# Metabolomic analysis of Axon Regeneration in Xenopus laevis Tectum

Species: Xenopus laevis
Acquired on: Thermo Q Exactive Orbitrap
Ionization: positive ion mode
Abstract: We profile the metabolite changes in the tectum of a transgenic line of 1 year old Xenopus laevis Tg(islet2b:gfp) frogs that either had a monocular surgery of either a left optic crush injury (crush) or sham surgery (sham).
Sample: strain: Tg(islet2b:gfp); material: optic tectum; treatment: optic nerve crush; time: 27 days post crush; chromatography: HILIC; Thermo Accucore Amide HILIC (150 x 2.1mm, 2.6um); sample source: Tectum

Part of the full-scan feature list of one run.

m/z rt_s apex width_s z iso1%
176.139 174 7.5e4 4 - -
226.951 174 7.5e4 4 - -
542.264 174 7.4e4 5 - -
374.341 174 7.4e4 4 - -
338.149 174 7.3e4 6 - -
331.208 174 7.3e4 9 - -
264.092 174 7.2e4 9 - -
133.076 174 7.2e4 4 - -
194.129 174 7.2e4 4 - -
786.006 174 7.2e4 4 - -
155.144 174 7.2e4 4 - -
99.092 174 7.1e4 4 - -
101.108 174 6.9e4 8 - -
763.491 174 6.8e4 5 2 72
368.424 174 6.8e4 4 - -
158.154 174 6.6e4 4 - -
314.305 174 6.3e4 4 - -
498.238 174 6.3e4 5 - -
144.138 174 6.2e4 4 - -
150.128 174 6.1e4 4 - -
102.125 174 6.1e4 6 - -
255.156 174 6.0e4 5 - -
219.206 174 5.9e4 4 - -
516.301 174 5.8e4 4 - -
114.104 174 5.8e4 4 - -
330.315 174 5.8e4 4 - -
165.138 174 5.7e4 4 - -
388.393 174 5.7e4 4 - -
773.444 174 5.6e4 4 - -
393.285 174 5.6e4 5 - -
82.053 174 5.5e4 7 - -
222.170 174 5.4e4 9 - -
180.059 174 5.3e4 5 - -
174.149 174 5.3e4 5 - -
933.465 174 5.3e4 4 - -
296.243 174 5.2e4 4 - -
318.278 174 5.2e4 5 - -
157.170 174 5.1e4 4 - -
154.097 174 5.1e4 4 - -
171.149 174 5.1e4 4 - -
109.076 174 5.1e4 5 - -
155.154 174 4.9e4 4 - -
103.131 183 4.4e5 4 - -
83.061 183 3.9e5 6 1 5
111.092 183 3.8e5 6 - -
146.117 183 3.2e5 6 1 8
79.990 183 3.2e5 7 - -
137.046 183 3.0e5 6 1 6
97.076 183 1.8e5 4 - -
337.240 183 1.5e5 5 1 13
168.113 183 1.5e5 6 - -
132.102 183 1.4e5 6 - -
263.088 183 1.4e5 6 1 17
304.299 183 1.4e5 6 1 23
353.144 183 1.3e5 6 - -
282.315 183 1.2e5 6 1 25
100.112 183 1.1e5 4 - -
95.061 183 1.1e5 4 - -
337.145 183 1.0e5 6 1 21
541.261 183 9.9e4 6 1 24
116.107 183 9.9e4 6 - -
497.234 183 9.2e4 6 1 17
182.103 183 8.2e4 5 - -
453.208 183 8.1e4 5 1 18
248.221 183 7.7e4 5 - -
141.102 183 7.7e4 6 - -
81.045 183 7.6e4 4 - -
123.079 183 7.6e4 4 - -
673.339 183 7.5e4 6 - -
85.076 183 6.4e4 4 - -
126.128 183 6.4e4 5 - -
114.066 183 6.4e4 6 - -
409.182 183 6.4e4 6 - -
103.095 183 5.9e4 4 - -
261.130 183 5.5e4 6 - -
182.128 183 5.5e4 6 - -
130.159 183 5.5e4 5 - -
342.336 183 5.4e4 6 - -
365.156 183 5.3e4 6 - -
641.364 183 5.2e4 6 1 27
277.113 183 5.2e4 6 1 17
391.192 183 5.1e4 6 1 20
380.213 183 5.0e4 5 - -
203.175 183 5.0e4 6 - -
360.361 184 2.2e5 6 1 26
298.310 184 1.9e5 6 1 19
285.334 184 1.9e5 6 1 9
279.093 184 1.5e5 6 1 21
300.325 184 1.0e5 6 1 19
273.166 184 9.4e4 6 1 10
585.287 184 8.4e4 6 1 21
256.299 184 7.5e4 6 1 19
629.313 184 7.2e4 6 1 28
196.144 184 6.5e4 6 - -
717.365 184 5.7e4 6 1 34
806.567 185 2.5e5 5 1 49
144.982 185 1.4e5 6 - -
118.086 185 1.1e5 5 - -
782.568 185 9.7e4 5 1 51
118.123 185 8.7e4 6 - -
780.552 185 7.8e4 5 1 45
217.104 185 7.0e4 5 - -
146.980 185 6.8e4 6 - -
758.567 185 5.7e4 5 1 43
226.951 185 5.6e4 5 - -
346.309 185 5.3e4 5 - -
805.417 185 5.2e4 5 1 34
284.330 192 4.1e5 7 1 21
83.061 192 3.4e5 4 1 4
102.092 192 3.1e5 4 1 5
332.330 192 2.7e5 7 1 25
79.990 192 2.2e5 4 - -
732.552 192 2.1e5 8 1 43
760.583 192 2.1e5 7 1 47
88.112 192 1.9e5 4 1 5
105.111 192 1.6e5 4 - -
146.117 192 9.1e4 7 1 9
298.310 192 8.6e4 6 - -
360.361 192 8.4e4 7 - -
95.061 192 8.4e4 4 - -
103.131 192 8.3e4 4 - -
87.100 192 5.7e4 4 - -
304.299 192 5.7e4 6 - -
263.088 192 5.3e4 7 - -
132.102 192 5.1e4 7 - -
104.107 194 4.6e5 7 - -
202.180 196 7.7e4 4 - -
113.107 200 2.0e5 5 - -
74.097 201 2.9e5 5 - -
79.990 201 1.3e5 4 - -
102.092 201 1.2e5 5 - -
88.112 201 6.9e4 5 - -
202.180 207 4.0e5 4 1 11
74.097 207 3.8e5 4 - -
284.330 207 3.8e5 4 1 19
105.042 207 3.7e5 4 1 4
332.330 207 2.1e5 4 1 26
83.061 207 2.0e5 4 1 4
102.092 207 1.8e5 4 1 6
79.990 207 1.8e5 4 - -
111.092 207 1.1e5 9 - -
88.112 207 9.1e4 4 - -
144.982 207 8.4e4 4 1 5
360.361 207 8.4e4 4 1 24
146.117 207 7.2e4 4 1 7
298.309 207 7.2e4 4 1 20
168.113 207 6.7e4 4 1 9
87.100 207 5.8e4 4 - -
196.144 207 5.5e4 4 - -
158.154 207 5.3e4 4 1 11
279.092 207 5.1e4 4 1 20
304.299 207 5.1e4 4 1 21
132.102 207 5.0e4 4 - -
74.097 213 1.9e5 6 - -
111.092 213 8.1e4 5 - -
144.982 214 6.7e4 14 - -
104.107 218 3.8e5 9 - -
105.042 222 4.3e5 3 1 6
83.061 222 2.6e5 4 1 10
102.092 222 2.6e5 3 1 6
88.112 223 1.6e5 4 1 5
118.123 223 1.2e5 12 1 6
97.076 223 9.1e4 5 1 6
81.045 223 5.3e4 4 - -
79.990 224 3.1e5 4 - -
284.330 224 2.9e5 9 1 21
332.330 224 1.7e5 9 1 23
111.092 224 1.4e5 6 1 7
95.061 224 1.1e5 3 - -
168.113 224 7.8e4 16 1 10
196.144 224 6.3e4 15 1 13
146.117 224 5.6e4 9 1 10
360.361 224 5.6e4 9 1 27
298.310 224 5.5e4 9 1 20
105.042 230 2.0e5 7 - -
79.990 230 9.7e4 3 - -
111.092 230 5.8e4 5 - -
284.330 235 2.7e5 8 1 19
332.330 235 1.4e5 8 1 27
298.309 235 5.1e4 8 1 21
74.097 238 2.7e5 5 - -
105.042 238 2.1e5 4 1 5
83.061 238 1.4e5 3 1 4
79.990 238 9.8e4 4 - -
102.092 238 9.8e4 4 - -
86.097 245 2.9e5 4 1 5
105.042 245 1.6e5 4 - -
79.990 245 4.9e4 4 - -
83.061 249 1.0e5 8 - -
105.110 252 3.1e5 6 1 4
86.097 252 1.8e5 4 - -
332.330 253 7.6e4 8 - -
243.183 258 1.6e5 4 1 10
284.330 258 1.5e5 4 1 16
83.061 258 1.5e5 3 1 4
113.107 258 1.2e5 4 - -
332.330 258 8.5e4 4 1 24
102.092 258 7.7e4 4 - -
88.113 258 7.0e4 4 - -
105.104 258 6.7e4 4 - -
79.990 258 6.3e4 4 - -
95.061 258 5.1e4 4 - -
105.042 273 1.5e5 4 1 4
86.097 273 1.4e5 4 1 4
284.330 273 7.3e4 4 1 17
74.097 282 3.0e5 4 - -
104.105 282 1.3e5 5 - -
113.107 284 4.2e5 5 1 4
102.092 284 3.2e5 5 1 5
111.092 284 2.7e5 5 1 6
284.330 284 2.4e5 5 1 18
102.128 284 2.4e5 6 1 5
79.990 284 2.2e5 4 - -
88.112 284 1.5e5 5 - -
332.330 284 1.1e5 5 1 26
97.076 284 8.8e4 6 - -
273.166 284 6.3e4 6 1 7
203.175 284 5.5e4 5 1 6
202.180 284 5.5e4 6 1 18
116.107 284 5.5e4 7 - -
313.197 284 4.9e4 6 1 22
83.061 287 3.4e5 6 1 3
95.061 287 5.3e4 6 - -
74.097 291 1.6e5 4 - -
79.990 295 4.0e5 4 1 4
111.092 295 3.4e5 3 - -
102.128 295 1.9e5 4 1 8
88.112 295 1.8e5 4 - -
332.330 295 1.6e5 3 1 28
97.076 295 1.4e5 4 1 6
105.104 295 1.3e5 4 - -
106.046 295 1.1e5 4 - -
273.166 295 9.5e4 3 - -
202.180 295 9.2e4 3 1 11
203.175 295 8.8e4 3 1 7
95.061 295 8.8e4 4 - -
226.951 295 8.2e4 3 - -
203.223 295 7.8e4 3 1 7
104.135 295 7.7e4 9 - -
116.107 295 7.1e4 3 - -
106.111 295 7.1e4 5 - -
125.107 295 6.9e4 3 - -
114.111 295 6.9e4 4 - -
360.361 295 6.8e4 3 - -
87.100 295 6.7e4 4 - -
298.310 295 6.7e4 3 1 20
342.336 295 6.6e4 3 1 16
176.164 295 6.4e4 3 1 7
104.110 295 6.3e4 5 - -
104.109 295 5.8e4 5 - -
217.104 295 5.7e4 3 - -
81.045 295 5.5e4 4 - -
121.974 295 5.5e4 4 - -
118.123 295 5.5e4 3 - -
168.113 295 5.1e4 3 - -
313.198 295 5.0e4 4 - -
75.100 295 5.0e4 4 - -
113.107 296 3.6e5 3 - -
138.122 296 9.6e4 4 - -
105.042 300 2.5e5 4 1 4
79.990 300 2.1e5 4 - -
86.097 300 7.8e4 4 - -
83.061 300 6.1e4 4 - -
284.330 301 6.8e4 4 1 21
105.042 306 2.3e5 4 1 5
86.097 306 1.6e5 4 1 5
74.097 306 9.2e4 4 - -
138.122 306 8.5e4 4 - -
284.330 306 8.4e4 4 1 23
113.107 306 8.4e4 4 1 6
102.092 306 7.0e4 4 - -
79.990 315 2.8e5 5 - -
105.042 316 1.6e5 5 - -
138.122 316 5.6e4 9 - -
203.223 316 5.0e4 4 - -
105.042 320 2.7e5 3 1 4
74.097 320 9.8e4 5 1 5
83.061 320 6.2e4 5 1 4
105.110 321 1.5e5 6 1 2
86.097 321 1.3e5 8 1 5
113.107 321 8.4e4 6 1 7
284.330 321 7.4e4 9 1 22
102.092 321 6.9e4 6 1 7
79.990 322 3.4e5 10 - -
105.042 322 2.9e5 3 1 4
79.990 333 2.8e5 3 1 2
105.110 333 8.8e4 3 - -
86.097 334 1.0e5 3 1 6
83.061 334 7.2e4 3 - -
102.092 334 6.9e4 3 1 4
104.107 338 3.2e5 5 - -
105.042 338 6.9e4 5 - -
105.110 340 8.0e4 4 - -
86.097 340 7.0e4 4 - -
74.097 340 5.7e4 4 - -
203.222 340 5.4e4 5 - -
104.107 342 1.2e5 4 - -
79.990 344 2.1e5 4 - -
105.110 344 5.6e4 4 1 5
104.107 366 3.4e5 5 - -
79.990 369 1.1e5 4 - -
105.110 369 6.3e4 4 - -
102.092 369 6.1e4 4 - -
86.097 369 5.7e4 4 - -
198.087 369 5.5e4 5 - -
83.061 369 5.2e4 4 - -
154.058 369 5.0e4 6 - -
105.042 372 1.3e5 4 - -
198.087 375 2.0e5 3 1 8
132.077 375 1.6e5 4 1 4
74.097 375 1.4e5 3 - -
102.092 375 9.0e4 7 - -
86.097 375 8.8e4 6 - -
154.058 375 8.1e4 4 1 5
284.330 375 8.0e4 4 1 23
74.097 380 1.6e5 5 - -
83.061 380 1.1e5 3 - -
79.990 385 2.4e5 3 - -
113.107 385 2.1e5 4 1 7
105.110 385 1.8e5 3 - -
86.097 385 1.5e5 3 1 5
83.061 385 1.4e5 3 1 5
113.107 394 1.5e5 3 1 14
198.087 395 1.3e5 3 1 10
284.330 395 1.1e5 3 1 20
132.077 395 9.7e4 3 1 5
162.112 395 8.0e4 3 1 8
273.166 395 6.6e4 3 1 11
111.092 395 5.0e4 3 1 8
74.097 399 2.2e5 3 1 4
79.990 399 1.5e5 3 1 2
102.092 399 1.3e5 4 1 6
83.061 399 1.2e5 3 - -
86.097 399 8.8e4 4 1 5
105.110 400 9.9e4 4 1 4
132.077 401 5.5e4 5 - -
105.042 404 2.2e5 4 - -
104.107 407 4.5e5 5 - -
74.097 410 2.0e5 4 1 3
102.092 410 1.3e5 4 1 5
79.990 410 1.2e5 3 - -
83.061 410 9.0e4 3 - -
86.097 410 8.2e4 4 1 5
105.111 410 7.8e4 4 - -
113.107 416 2.4e5 4 1 6
79.990 416 1.6e5 4 - -
102.092 416 1.5e5 4 1 7
86.097 416 9.9e4 4 - -
111.092 416 5.8e4 4 - -
102.092 423 9.1e4 4 - -
83.061 423 8.4e4 4 - -
79.990 423 8.3e4 4 - -
105.110 423 6.5e4 4 - -
86.097 423 6.1e4 4 - -
284.330 423 5.2e4 4 1 20
104.107 433 2.9e5 8 1 10
284.330 435 5.7e4 4 1 19
273.166 435 5.4e4 4 1 13
74.097 435 5.2e4 3 - -
74.097 449 9.0e4 4 1 4
102.092 449 6.8e4 4 - -
113.107 453 6.3e4 5 - -
113.107 454 1.7e5 4 1 6
79.990 454 7.7e4 3 - -
105.110 454 5.7e4 4 - -
86.097 454 5.6e4 4 - -
105.042 458 3.8e5 4 1 5
79.990 458 9.1e4 4 - -
102.092 461 1.4e5 7 - -
74.097 462 1.6e5 3 1 7
113.107 462 1.5e5 4 1 11
79.990 462 8.3e4 6 1 4
79.990 464 1.1e5 4 - -
83.061 464 8.8e4 6 1 5
86.097 464 8.1e4 6 1 6
111.092 464 6.4e4 6 - -
113.107 466 2.5e5 12 1 7
105.042 466 2.1e5 5 1 10
168.149 466 7.6e4 7 1 10
273.166 466 6.0e4 6 1 11
113.107 470 4.0e5 4 1 8
168.149 470 1.9e5 3 1 9
273.166 470 1.2e5 3 1 12
284.330 470 1.0e5 5 1 21
111.092 470 7.1e4 5 - -
255.156 470 6.5e4 3 1 12
217.104 470 6.3e4 3 1 6
313.197 470 5.5e4 3 - -
196.144 470 5.2e4 3 - -
166.133 470 5.2e4 3 - -
168.113 470 5.0e4 3 - -
215.125 470 5.0e4 3 - -
102.091 477 3.3e5 3 1 6
83.061 477 2.6e5 3 - -
79.990 477 2.2e5 3 - -
86.097 477 1.3e5 3 1 6
111.092 477 1.3e5 4 1 7
273.166 477 9.8e4 4 1 13
168.149 477 7.9e4 3 1 9
284.330 477 7.4e4 4 1 19
